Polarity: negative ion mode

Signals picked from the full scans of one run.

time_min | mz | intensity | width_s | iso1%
18.14 | 145.882 | 9.2e0 | 8 | -
18.15 | 605.656 | 2.7e1 | 6 | -
18.15 | 459.742 | 2.6e1 | 5 | -
18.15 | 498.759 | 2.2e1 | 5 | -
18.15 | 521.706 | 1.5e1 | 6 | -
18.15 | 686.619 | 8.1e0 | 3 | -
18.15 | 878.498 | 7.5e0 | 5 | -
18.16 | 455.793 | 2.0e1 | 4 | -
18.16 | 270.830 | 8.1e0 | 6 | -
18.16 | 152.898 | 3.2e1 | 8 | -
18.16 | 554.706 | 2.3e1 | 4 | -
18.16 | 687.631 | 2.1e1 | 6 | -
18.16 | 219.870 | 2.0e1 | 5 | -
18.16 | 172.880 | 1.7e1 | 5 | -
18.16 | 318.799 | 1.5e1 | 3 | -
18.16 | 560.670 | 1.3e1 | 4 | -
18.17 | 566.703 | 2.0e1 | 3 | -
18.18 | 183.012 | 1.7e1 | 10 | -
18.18 | 451.790 | 9.1e0 | 4 | -
18.18 | 742.557 | 7.1e0 | 4 | -
18.19 | 364.798 | 3.5e1 | 3 | -
18.19 | 190.878 | 1.3e1 | 5 | -
18.19 | 583.718 | 1.3e1 | 5 | -
18.19 | 230.867 | 1.0e1 | 3 | -
18.19 | 134.990 | 9.1e0 | 4 | -
18.19 | 253.837 | 9.1e0 | 3 | -
18.20 | 570.703 | 5.7e1 | 5 | -
18.20 | 608.667 | 7.1e0 | 4 | -
18.20 | 771.564 | 7.1e0 | 6 | -
18.21 | 261.872 | 1.8e1 | 8 | -
18.21 | 761.620 | 1.1e1 | 4 | -
18.21 | 529.711 | 8.1e0 | 7 | -
18.22 | 137.010 | 5.5e1 | 81 | -
18.22 | 572.713 | 1.6e1 | 3 | -
18.22 | 234.907 | 1.3e1 | 3 | -
18.22 | 582.710 | 1.3e1 | 5 | -
18.22 | 596.663 | 8.1e0 | 4 | -
18.22 | 352.856 | 4.0e1 | 4 | -
18.22 | 615.700 | 2.2e1 | 5 | -
18.22 | 656.651 | 1.9e1 | 2 | -
18.22 | 523.710 | 1.8e1 | 3 | -
18.22 | 718.652 | 1.3e1 | 3 | -
18.22 | 100.953 | 1.3e1 | 7 | -
18.22 | 376.794 | 7.1e0 | 4 | -
18.23 | 172.873 | 1.2e1 | 4 | -
18.23 | 180.900 | 1.2e1 | 9 | -
18.23 | 558.691 | 1.0e1 | 5 | -
18.23 | 685.624 | 9.1e0 | 4 | -
18.23 | 118.945 | 6.1e0 | 8 | -
18.23 | 344.802 | 5.1e0 | 5 | -
18.24 | 508.710 | 1.3e1 | 8 | -
18.24 | 129.887 | 1.1e1 | 4 | -
18.24 | 418.790 | 7.1e0 | 4 | -
18.25 | 174.881 | 2.9e1 | 3 | -
18.25 | 250.836 | 1.2e1 | 4 | -
18.25 | 160.895 | 6.9e0 | 5 | -
18.25 | 187.848 | 6.1e0 | 4 | -
18.25 | 252.834 | 6.1e0 | 4 | -
18.26 | 336.789 | 1.5e1 | 4 | -
18.26 | 117.938 | 1.1e1 | 8 | -
18.26 | 689.662 | 6.7e0 | 6 | -
18.27 | 188.939 | 8.1e0 | 3 | -
18.27 | 254.839 | 6.1e0 | 3 | -
18.27 | 761.505 | 5.1e0 | 4 | -
18.27 | 615.700 | 2.2e1 | 5 | -
18.27 | 206.914 | 9.1e0 | 3 | -
18.27 | 159.899 | 9.0e0 | 5 | -
18.28 | 379.784 | 1.8e1 | 4 | -
18.29 | 162.899 | 1.2e1 | 3 | -
18.30 | 206.980 | 1.3e1 | 4 | -
18.31 | 424.783 | 2.1e1 | 4 | -
18.31 | 103.919 | 1.8e1 | 7 | -
18.31 | 420.803 | 1.8e1 | 4 | -
18.31 | 566.716 | 1.3e1 | 3 | -
18.31 | 642.634 | 1.2e1 | 7 | -
18.32 | 307.855 | 5.8e1 | 5 | 16
18.32 | 570.717 | 3.2e1 | 6 | -
18.32 | 146.893 | 1.3e1 | 5 | -
18.32 | 164.899 | 8.1e0 | 9 | -
18.32 | 370.753 | 5.8e0 | 6 | -
18.33 | 145.934 | 2.3e1 | 6 | -
18.33 | 162.892 | 1.3e1 | 3 | -
18.33 | 100.933 | 1.2e1 | 12 | -
18.33 | 798.514 | 5.1e0 | 6 | -
18.33 | 290.803 | 1.4e1 | 5 | -
18.34 | 162.932 | 1.1e1 | 4 | -
18.34 | 186.880 | 9.1e0 | 3 | -
18.35 | 103.925 | 2.0e1 | 5 | -
18.36 | 307.861 | 4.7e1 | 6 | -
18.36 | 162.984 | 1.1e1 | 3 | -
18.37 | 174.881 | 3.1e1 | 5 | -
18.37 | 183.015 | 1.6e1 | 8 | -
18.37 | 364.797 | 1.4e1 | 7 | -
18.37 | 129.883 | 1.2e1 | 6 | -
18.37 | 757.578 | 6.1e0 | 5 | -
18.38 | 178.976 | 1.1e1 | 9 | -
18.38 | 146.890 | 1.0e1 | 4 | -
18.38 | 556.707 | 6.1e0 | 4 | -
18.38 | 469.778 | 2.3e1 | 3 | -
18.38 | 134.985 | 1.3e1 | 6 | -
